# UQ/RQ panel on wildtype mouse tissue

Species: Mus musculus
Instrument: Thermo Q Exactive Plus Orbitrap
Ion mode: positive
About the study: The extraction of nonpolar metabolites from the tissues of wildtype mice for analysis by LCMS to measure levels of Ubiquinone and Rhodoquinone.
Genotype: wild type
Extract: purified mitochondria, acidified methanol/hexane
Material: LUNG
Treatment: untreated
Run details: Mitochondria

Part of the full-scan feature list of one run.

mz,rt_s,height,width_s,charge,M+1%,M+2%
814.641,499,1.4e4,12,-,-,-
804.608,499,1.3e4,9,-,-,-
726.459,499,2.0e4,3,-,-,-
748.549,499,1.8e4,1,-,-,-
744.576,499,1.6e4,2,-,-,-
936.816,499,1.6e4,1,-,-,-
774.587,499,1.5e4,5,-,-,-
749.548,499,1.5e4,5,-,-,-
907.874,500,2.4e4,6,-,-,-
645.507,500,1.9e4,5,-,-,-
907.664,500,1.7e4,1,-,-,-
700.559,500,1.5e4,2,-,-,-
738.541,500,1.5e4,8,-,-,-
727.463,500,1.8e4,14,1,38,-
934.888,500,2.4e4,4,-,-,-
892.680,500,1.5e4,1,-,-,-
730.436,500,1.8e4,2,-,-,-
957.272,500,1.5e4,15,-,-,-
870.715,500,2.3e4,9,-,-,-
967.746,500,2.2e4,9,-,-,-
891.683,500,1.9e4,4,-,-,-
879.816,500,1.4e4,2,-,-,-
918.699,500,1.3e4,13,-,-,-
791.556,501,1.8e4,8,-,-,-
867.688,501,2.6e4,4,-,-,-
943.717,501,1.5e4,4,-,-,-
858.673,501,1.4e4,2,-,-,-
841.679,501,1.4e4,9,-,-,-
633.457,501,1.4e4,4,-,-,-
689.528,501,1.8e4,16,-,-,-
734.814,501,1.5e4,9,-,-,-
679.483,501,3.7e4,217,-,-,-
880.625,501,1.8e4,6,-,-,-
774.584,501,1.4e4,2,-,-,-
761.580,501,1.3e4,9,-,-,-
638.616,501,3.2e4,9,-,-,-
639.603,501,1.8e4,2,-,-,-
928.758,501,1.4e4,1,-,-,-
705.513,501,1.4e4,1,-,-,-
935.862,501,1.3e4,1,-,-,-
649.443,501,1.7e4,3,-,-,-
892.691,501,1.4e4,7,-,-,-
702.535,501,2.1e4,8,-,-,-
811.561,501,1.3e4,2,-,-,-
936.833,502,1.4e4,1,-,-,-
906.860,502,4.5e4,25,-,-,-
719.550,502,1.5e4,2,-,-,-
932.870,502,3.5e4,17,-,-,-
969.742,502,1.8e4,6,-,-,-
777.583,502,1.4e4,5,-,-,-
924.762,502,1.9e4,1,-,-,-
879.836,502,1.9e4,3,-,-,-
814.645,502,1.4e4,4,-,-,-
690.521,502,1.6e4,3,-,-,-
619.435,502,1.4e4,4,-,-,-
907.664,503,1.8e4,1,-,-,-
751.529,503,1.7e4,4,-,-,-
884.668,503,1.5e4,1,-,-,-
887.686,503,1.4e4,2,-,-,-
928.750,503,1.3e4,6,-,-,-
927.770,503,2.8e4,11,-,-,-
920.710,503,2.4e4,8,-,-,-
937.711,503,2.2e4,11,-,-,-
835.574,503,2.1e4,13,-,-,-
939.724,503,1.6e4,2,-,-,-
705.513,503,1.5e4,7,-,-,-
933.873,503,1.8e4,13,-,-,-
648.474,503,1.5e4,8,-,-,-
907.670,503,2.1e4,1,-,-,-
649.441,503,1.7e4,7,-,-,-
673.538,503,1.6e4,1,-,-,-
762.567,503,1.5e4,1,-,-,-
639.602,503,1.5e4,1,-,-,-
639.616,504,1.4e4,2,-,-,-
717.558,504,1.5e4,12,-,-,-
730.562,504,2.1e4,13,-,-,-
880.613,504,1.8e4,1,-,-,-
951.790,504,1.6e4,3,-,-,-
661.504,505,2.4e4,23,-,-,-
605.417,505,1.9e4,10,-,-,-
907.654,505,1.9e4,2,-,-,-
673.527,505,1.8e4,1,-,-,-
913.709,505,1.8e4,7,-,-,-
710.502,505,1.7e4,1,-,-,-
819.594,505,1.6e4,11,-,-,-
863.618,505,1.5e4,6,-,-,-
886.701,505,1.4e4,14,-,-,-
811.564,505,1.3e4,3,-,-,-
917.702,505,2.7e4,18,-,-,-
930.873,505,1.7e4,1,-,-,-
968.751,505,1.9e4,9,-,-,-
762.561,505,1.8e4,18,-,-,-
915.701,505,1.5e4,1,-,-,-
633.640,505,1.4e4,11,-,-,-
732.558,505,2.3e4,4,-,-,-
885.679,505,2.0e4,4,-,-,-
891.678,505,1.9e4,5,-,-,-
924.759,505,1.7e4,7,-,-,-
619.424,505,1.4e4,2,-,-,-
734.816,505,2.0e4,22,-,-,-
751.538,505,1.5e4,1,-,-,-
601.480,506,1.9e4,2,-,-,-
913.724,506,1.9e4,3,-,-,-
721.496,506,1.4e4,9,-,-,-
935.865,506,1.4e4,5,-,-,-
659.515,506,1.5e4,7,-,-,-
605.535,507,2.1e4,15,-,-,-
907.666,507,2.0e4,8,-,-,-
673.532,507,1.8e4,4,-,-,-
669.422,507,2.2e4,1,-,-,-
791.553,507,1.6e4,3,-,-,-
880.626,507,1.6e4,3,-,-,-
612.506,507,1.3e4,29,-,-,-
796.528,507,2.3e4,56,-,-,-
732.561,507,2.2e4,1,-,-,-
774.581,507,1.4e4,3,-,-,-
746.560,507,1.7e4,11,-,-,-
969.741,507,1.7e4,4,-,-,-
605.529,508,1.8e4,1,-,-,-
707.477,508,1.4e4,3,-,-,-
911.690,508,2.5e4,3,-,-,-
870.713,508,2.0e4,4,-,-,-
776.578,508,1.9e4,29,-,-,-
967.736,508,1.3e4,2,-,-,-
689.534,508,1.6e4,2,-,-,-
792.594,508,2.1e4,5,-,-,-
774.590,508,1.4e4,3,-,-,-
645.505,508,2.1e4,8,-,-,-
702.524,508,1.9e4,1,1,50,-
793.600,508,1.9e4,4,-,-,-
744.581,508,1.6e4,38,-,-,-
733.562,508,1.6e4,2,-,-,-
885.662,508,1.6e4,1,-,-,-
863.606,508,1.5e4,2,-,-,-
933.687,508,1.4e4,10,-,-,-
751.519,508,1.4e4,2,-,-,-
686.432,509,3.2e4,1,-,-,-
868.702,509,2.2e4,2,-,-,-
920.712,509,2.2e4,7,-,-,-
907.870,509,2.1e4,5,-,-,-
935.704,509,1.8e4,8,-,-,-
819.603,509,1.4e4,2,-,-,-
811.563,509,1.3e4,2,-,-,-
732.554,509,2.4e4,2,-,-,-
674.504,509,1.3e4,2,-,-,-
677.483,509,1.8e4,22,-,-,-
639.618,509,1.7e4,3,-,-,-
659.510,509,1.5e4,2,-,-,-
673.527,510,1.5e4,2,-,-,-
710.509,510,1.7e4,7,-,-,-
690.526,510,1.6e4,14,-,-,-
638.602,510,3.8e4,2,-,-,-
843.681,510,1.3e4,8,-,-,-
879.824,510,3.9e4,9,-,-,-
643.520,510,1.7e4,12,-,-,-
659.516,510,1.5e4,3,-,-,-
935.903,510,1.4e4,2,-,-,-
913.720,510,1.6e4,4,-,-,-
774.452,510,1.6e4,20,-,-,-
841.666,510,1.4e4,3,-,-,-
721.503,510,1.3e4,1,-,-,-
732.558,511,2.3e4,8,-,-,-
920.704,511,1.7e4,2,-,-,-
968.751,511,1.7e4,5,-,-,-
884.795,511,3.7e4,7,-,-,-
702.523,511,1.7e4,3,-,-,-
751.531,511,2.0e4,9,-,-,-
713.442,511,1.9e4,21,-,-,-
863.620,511,1.4e4,1,-,-,-
762.558,511,1.8e4,4,-,-,-
935.875,511,1.3e4,2,-,-,-
811.562,512,1.4e4,6,-,-,-
731.489,512,2.0e4,12,-,-,-
702.422,512,1.6e4,2,-,-,-
854.592,512,1.5e4,1,-,-,-
639.608,512,1.3e4,1,-,-,-
764.557,512,1.3e4,18,-,-,-
791.557,512,1.5e4,5,-,-,-
648.466,512,1.4e4,3,-,-,-
835.582,512,1.4e4,2,-,-,-
907.851,512,2.2e4,1,-,-,-
686.426,513,3.5e4,3,-,-,-
879.830,513,3.3e4,2,-,-,-
645.511,513,1.8e4,3,-,-,-
792.595,513,2.0e4,2,-,-,-
767.531,513,1.8e4,25,-,-,-
689.526,513,1.8e4,10,-,-,-
937.712,513,1.7e4,3,-,-,-
935.716,513,1.7e4,1,-,-,-
819.590,513,1.4e4,5,-,-,-
638.614,513,3.0e4,4,1,43,-
941.724,513,2.1e4,14,-,-,-
702.536,513,1.8e4,2,-,-,-
649.447,513,1.8e4,5,-,-,-
905.834,513,1.7e4,1,-,-,-
774.581,513,1.6e4,3,-,-,-
842.681,513,1.4e4,3,-,-,-
606.454,513,1.3e4,2,-,-,-
601.469,513,1.9e4,11,-,-,-
689.531,513,1.7e4,3,-,-,-
721.499,513,1.4e4,8,-,-,-
907.871,513,1.6e4,6,-,-,-
710.510,514,2.0e4,11,-,-,-
909.670,514,1.9e4,2,-,-,-
937.723,514,1.7e4,2,-,-,-
880.617,514,1.5e4,3,-,-,-
863.611,514,1.5e4,4,-,-,-
761.579,514,1.4e4,14,-,-,-
962.912,514,1.3e4,25,-,-,-
730.565,514,2.1e4,2,-,-,-
659.511,514,1.7e4,8,-,-,-
697.656,514,2.2e4,3,-,-,-
629.503,514,2.0e4,26,-,-,-
934.883,514,2.7e4,30,-,-,-
677.491,514,1.6e4,2,-,-,-
751.520,514,1.5e4,1,-,-,-
891.683,515,1.7e4,8,-,-,-
710.505,515,1.7e4,2,-,-,-
789.898,515,1.5e4,77,1,40,-
870.712,515,2.1e4,5,-,-,-
920.707,515,2.1e4,2,-,-,-
702.523,515,1.9e4,6,-,-,-
935.703,515,1.7e4,1,-,-,-
791.546,515,1.7e4,3,-,-,-
704.519,515,2.0e4,35,-,-,-
674.512,515,1.4e4,3,-,-,-
633.638,515,1.3e4,10,-,-,-
793.600,515,2.0e4,6,-,-,-
909.653,515,1.8e4,2,-,-,-
937.713,515,1.8e4,1,-,-,-
639.606,515,1.5e4,2,-,-,-
885.688,515,1.3e4,2,-,-,-
867.685,515,2.8e4,13,-,-,-
884.772,515,1.9e4,3,-,-,-
926.777,515,1.9e4,2,-,-,-
748.558,515,1.8e4,3,-,-,-
656.534,515,1.6e4,3,-,-,-
673.526,515,1.3e4,1,-,-,-
746.561,515,1.7e4,5,-,-,-
819.594,515,1.6e4,7,-,-,-
790.585,515,1.5e4,10,-,-,-
775.578,515,1.4e4,7,-,-,-
935.714,516,1.8e4,9,-,-,-
886.699,516,1.7e4,3,-,-,-
910.688,516,1.4e4,2,-,-,-
633.463,516,1.4e4,3,-,-,-
649.441,516,1.8e4,2,-,-,-
645.504,516,1.8e4,6,1,38,-
922.733,516,3.2e4,10,-,-,-
894.704,516,3.1e4,17,-,-,-
917.704,516,2.5e4,10,1,59,-
835.572,516,2.1e4,11,-,-,-
885.679,516,2.1e4,4,-,-,-
924.758,516,2.1e4,5,-,-,-
937.718,516,1.8e4,5,-,-,-
868.697,516,1.8e4,10,-,-,-
865.665,516,1.5e4,6,-,-,-
814.636,516,1.5e4,1,-,-,-
791.559,516,1.3e4,3,-,-,-
841.676,516,1.3e4,3,-,-,-
927.739,516,1.3e4,2,-,-,-
879.617,516,2.4e4,3,-,-,-
717.553,516,1.3e4,3,-,-,-
762.558,517,1.5e4,3,-,-,-
788.611,517,2.2e4,21,-,-,-
792.590,517,2.2e4,7,-,-,-
748.551,517,2.1e4,23,-,-,-
656.527,517,1.5e4,15,-,-,-
619.436,517,1.5e4,3,-,-,-
643.526,517,1.5e4,4,-,-,-
883.771,518,2.5e4,3,-,-,-
726.455,518,2.2e4,20,-,-,-
601.473,518,1.9e4,4,-,-,-
935.880,518,1.7e4,1,-,-,-
639.617,518,1.5e4,5,-,-,-
775.575,518,1.3e4,1,-,-,-
863.615,518,1.7e4,9,-,-,-
697.652,518,2.2e4,4,-,-,-
730.563,518,1.9e4,2,-,-,-
926.769,518,1.5e4,3,-,-,-
733.551,518,1.4e4,6,-,-,-
879.811,518,1.4e4,3,-,-,-
732.558,518,2.3e4,12,-,-,-
730.421,518,2.1e4,3,-,-,-
645.506,518,2.0e4,21,-,-,-
907.660,519,2.0e4,2,-,-,-
733.543,519,1.3e4,5,-,-,-
879.620,519,2.4e4,2,1,64,-
912.717,519,1.8e4,12,-,-,-
836.581,519,1.7e4,19,-,-,-
746.564,519,1.6e4,3,-,-,-
762.564,519,1.6e4,4,-,-,-
933.687,519,1.4e4,3,-,-,-
677.482,519,1.9e4,4,-,-,-
910.700,519,1.4e4,2,-,-,-
767.527,519,1.9e4,3,-,-,-
719.545,519,1.4e4,23,-,-,-
918.688,519,1.3e4,1,-,-,-
702.538,520,2.0e4,3,-,-,-
645.501,520,1.5e4,3,-,-,-
659.518,520,1.4e4,2,-,-,-
648.465,520,1.6e4,4,-,-,-
730.552,520,1.9e4,1,-,-,-
751.525,520,2.1e4,5,-,-,-
713.442,520,1.8e4,3,-,-,-
832.633,520,1.5e4,12,-,-,-
933.702,520,1.5e4,1,1,57,-
749.542,520,1.4e4,2,-,-,-
726.462,520,2.0e4,1,-,-,-
854.586,520,1.5e4,18,-,-,-
907.870,521,1.9e4,2,-,-,-
687.545,521,1.3e4,12,-,-,-
900.754,521,1.7e4,7,1,47,-
817.451,521,1.9e4,1,-,-,-
748.557,521,1.8e4,2,-,-,-
730.562,521,1.8e4,2,-,-,-
775.573,521,1.3e4,2,-,-,-
643.517,522,1.3e4,3,-,-,-
885.692,522,2.3e4,7,-,-,-
907.667,522,1.9e4,1,1,56,-
883.652,522,1.6e4,2,-,-,-
605.419,522,1.6e4,7,-,-,-
933.689,522,1.5e4,3,-,-,-
932.866,522,1.5e4,2,-,-,-
733.555,522,1.3e4,1,-,-,-
837.578,522,1.3e4,2,-,-,-
721.499,522,1.3e4,7,-,-,-
746.556,522,1.3e4,1,-,-,-
777.581,522,1.6e4,24,-,-,-
819.606,522,1.4e4,1,-,-,-
622.435,522,1.3e4,21,-,-,-
687.403,522,1.3e4,2,-,-,-
661.509,522,1.9e4,1,-,-,-
702.413,522,2.5e4,13,1,35,-
907.850,522,1.3e4,4,-,-,-
693.469,522,1.3e4,1,-,-,-
717.552,522,1.3e4,5,-,-,-
792.588,523,1.9e4,4,-,-,-
933.703,523,1.6e4,3,-,-,-
659.518,523,1.6e4,3,-,-,-
819.592,523,1.6e4,5,-,-,-
868.696,523,1.4e4,4,-,-,-
775.579,523,1.3e4,4,-,-,-
936.713,523,1.3e4,6,-,-,-
891.682,523,2.1e4,9,-,-,-
871.713,523,2.0e4,1,-,-,-
925.763,523,1.9e4,2,1,65,-
746.562,523,1.5e4,10,-,-,-
726.455,523,2.1e4,9,-,-,-
793.596,523,1.7e4,2,-,-,-
762.846,523,1.5e4,26,-,-,-
624.604,523,1.3e4,53,-,-,-
774.586,523,1.5e4,7,-,-,-
762.559,524,1.7e4,7,-,-,-
611.356,524,1.3e4,16,-,-,-
858.666,524,1.7e4,5,-,-,-
791.555,524,1.7e4,4,-,-,-
619.437,524,1.6e4,8,-,-,-
878.811,524,1.3e4,3,-,-,-
669.431,524,1.9e4,1,-,-,-
737.554,524,2.8e4,1,-,-,-
690.526,524,1.8e4,7,-,-,-
648.473,524,1.5e4,1,-,-,-
696.651,524,4.6e4,76,-,-,-
835.571,524,2.2e4,7,-,-,-
883.662,524,2.0e4,3,-,-,-
935.727,524,1.9e4,2,-,-,-
935.886,524,1.7e4,15,-,-,-
639.604,524,1.6e4,2,-,-,-
748.554,524,1.9e4,3,-,-,-
880.617,524,1.6e4,3,-,-,-
717.553,524,1.3e4,17,-,-,-
730.564,525,2.0e4,4,-,-,-
817.449,525,2.0e4,14,-,-,-
641.593,525,1.8e4,34,-,-,-
776.577,525,1.7e4,14,-,-,-
886.712,525,1.4e4,1,-,-,-
693.465,525,1.5e4,1,-,-,-
938.727,525,1.3e4,6,-,-,-
639.618,525,1.6e4,1,-,-,-
731.489,525,2.0e4,10,-,-,-
753.512,525,2.2e4,31,-,-,-
702.534,525,2.1e4,9,-,-,-
751.527,525,1.9e4,2,-,-,-
863.618,525,1.5e4,7,-,-,-
869.703,525,4.6e4,7,1,64,-
909.679,525,2.7e4,9,-,-,-
871.720,525,2.7e4,17,-,-,-
898.747,525,2.6e4,11,-,-,-
879.611,525,2.4e4,5,-,-,-
697.654,525,2.3e4,13,1,27,-
925.772,525,2.3e4,3,-,-,-
792.592,525,2.2e4,6,-,-,-
913.717,525,2.2e4,13,-,-,-
935.710,525,1.9e4,3,-,-,-
891.682,525,1.8e4,3,1,87,-
910.695,525,1.8e4,6,-,-,-
633.638,525,1.5e4,16,-,-,-
659.510,525,1.5e4,14,-,-,-
945.724,525,1.5e4,16,-,-,-
